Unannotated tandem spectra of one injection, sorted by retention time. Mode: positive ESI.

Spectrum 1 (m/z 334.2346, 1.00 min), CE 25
major, > 10 %: 272.2578, 334.2365, 228.2317
minor, ≤ 10 %: 316.2852

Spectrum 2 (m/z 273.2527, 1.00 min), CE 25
major, > 10 %: 228.1954, 175.1479, 193.1583, 211.1686

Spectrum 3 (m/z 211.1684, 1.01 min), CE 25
major, > 10 %: 169.0884, 118.0650, 175.1480, 194.0963, 119.0729, 184.1121, 95.0859, 193.1582

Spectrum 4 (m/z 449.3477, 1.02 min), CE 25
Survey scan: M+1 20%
major, > 10 %: 449.3466, 376.2583
minor, ≤ 10 %: 214.8011, 225.1643, 194.9195, 423.3639, 246.9913

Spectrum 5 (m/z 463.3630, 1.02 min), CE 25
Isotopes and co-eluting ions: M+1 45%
major, > 10 %: 88.1124

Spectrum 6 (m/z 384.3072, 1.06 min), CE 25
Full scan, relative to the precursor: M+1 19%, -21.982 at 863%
major, > 10 %: 384.3072

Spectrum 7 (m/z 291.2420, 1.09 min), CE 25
major, > 10 %: 291.2418
minor, ≤ 10 %: 274.2160, 229.2352, 116.0528, 162.0502

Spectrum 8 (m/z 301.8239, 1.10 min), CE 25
major, > 10 %: 146.1173, 147.1209, 132.1020, 275.1740, 133.1047, 176.0658, 120.0031

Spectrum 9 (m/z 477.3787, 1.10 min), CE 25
major, > 10 %: 102.1279

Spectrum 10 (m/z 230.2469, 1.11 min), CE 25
major, > 10 %: 230.2472
minor, ≤ 10 %: 212.2369

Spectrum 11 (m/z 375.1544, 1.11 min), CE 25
major, > 10 %: 263.0520, 90.9768, 120.0028, 249.0605, 91.0546, 176.0654, 176.0401, 283.2833, 178.9454, 116.0524, 260.8900, 356.9933, 238.9041, 158.9629, 177.0682, 112.8956, 207.8732, 80.9478, 161.0957

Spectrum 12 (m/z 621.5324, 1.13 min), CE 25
major, > 10 %: 621.5337

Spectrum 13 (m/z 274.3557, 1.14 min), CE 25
major, > 10 %: 256.2632, 106.0863, 88.0759

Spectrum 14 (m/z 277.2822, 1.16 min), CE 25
major, > 10 %: 277.2821
minor, ≤ 10 %: 259.2052, 259.2719, 135.1167, 179.1429, 95.0859, 81.0701, 149.1322, 121.1012, 107.0851, 241.1946, 161.1318

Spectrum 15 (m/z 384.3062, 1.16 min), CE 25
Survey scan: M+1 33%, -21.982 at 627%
major, > 10 %: 384.3072

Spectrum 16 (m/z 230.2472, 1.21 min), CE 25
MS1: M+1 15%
major, > 10 %: 230.2471
minor, ≤ 10 %: 212.2368

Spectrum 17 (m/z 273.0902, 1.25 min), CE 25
major, > 10 %: 255.2505, 273.0896

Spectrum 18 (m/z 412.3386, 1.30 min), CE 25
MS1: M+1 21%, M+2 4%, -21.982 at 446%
major, > 10 %: 412.3385

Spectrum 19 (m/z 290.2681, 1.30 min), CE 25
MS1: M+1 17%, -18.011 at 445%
major, > 10 %: 91.0545, 242.2473, 198.2211, 228.2320, 122.0811, 272.2586
minor, ≤ 10 %: 90.9770, 254.2466, 160.0345, 118.0866, 88.0762, 221.9376

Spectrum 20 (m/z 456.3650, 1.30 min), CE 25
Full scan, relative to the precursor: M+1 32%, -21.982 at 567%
major, > 10 %: 456.3650
minor, ≤ 10 %: 90.9768

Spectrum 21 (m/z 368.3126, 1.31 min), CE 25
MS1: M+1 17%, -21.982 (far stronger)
major, > 10 %: 368.3126

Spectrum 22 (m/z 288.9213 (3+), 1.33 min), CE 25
major, > 10 %: 220.9340, 90.9769
minor, ≤ 10 %: 288.9214, 106.0865

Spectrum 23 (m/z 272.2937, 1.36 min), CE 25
major, > 10 %: 272.2939, 254.2471
minor, ≤ 10 %: 91.0546, 90.9770, 224.2362

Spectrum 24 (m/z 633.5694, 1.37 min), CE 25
major, > 10 %: 633.5700
minor, ≤ 10 %: 615.6227

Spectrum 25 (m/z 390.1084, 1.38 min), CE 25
major, > 10 %: 328.3203, 390.1085, 284.2944

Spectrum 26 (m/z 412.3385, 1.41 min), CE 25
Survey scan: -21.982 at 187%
major, > 10 %: 412.3385
minor, ≤ 10 %: 371.1620

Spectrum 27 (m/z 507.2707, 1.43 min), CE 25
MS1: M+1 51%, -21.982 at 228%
major, > 10 %: 507.2706
minor, ≤ 10 %: 184.0725, 359.1812, 146.9810, 90.9766

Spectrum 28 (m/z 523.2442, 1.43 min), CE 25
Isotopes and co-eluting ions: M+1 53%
major, > 10 %: 523.2447, 184.0729, 185.0764
minor, ≤ 10 %: 95.0856, 90.9767, 81.0702

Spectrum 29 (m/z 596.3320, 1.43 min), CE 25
major, > 10 %: 184.0728
minor, ≤ 10 %: 596.3353

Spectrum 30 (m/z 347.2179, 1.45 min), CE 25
major, > 10 %: 285.2974, 116.0529, 284.2938, 329.3241, 88.0217
minor, ≤ 10 %: 172.1151, 80.9480

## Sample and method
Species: Homo sapiens
MS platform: ABI Sciex 6600 TripleTOF
Genotype: circLARP2 knockout
Strain: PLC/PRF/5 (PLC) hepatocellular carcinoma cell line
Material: Cultured cells
Run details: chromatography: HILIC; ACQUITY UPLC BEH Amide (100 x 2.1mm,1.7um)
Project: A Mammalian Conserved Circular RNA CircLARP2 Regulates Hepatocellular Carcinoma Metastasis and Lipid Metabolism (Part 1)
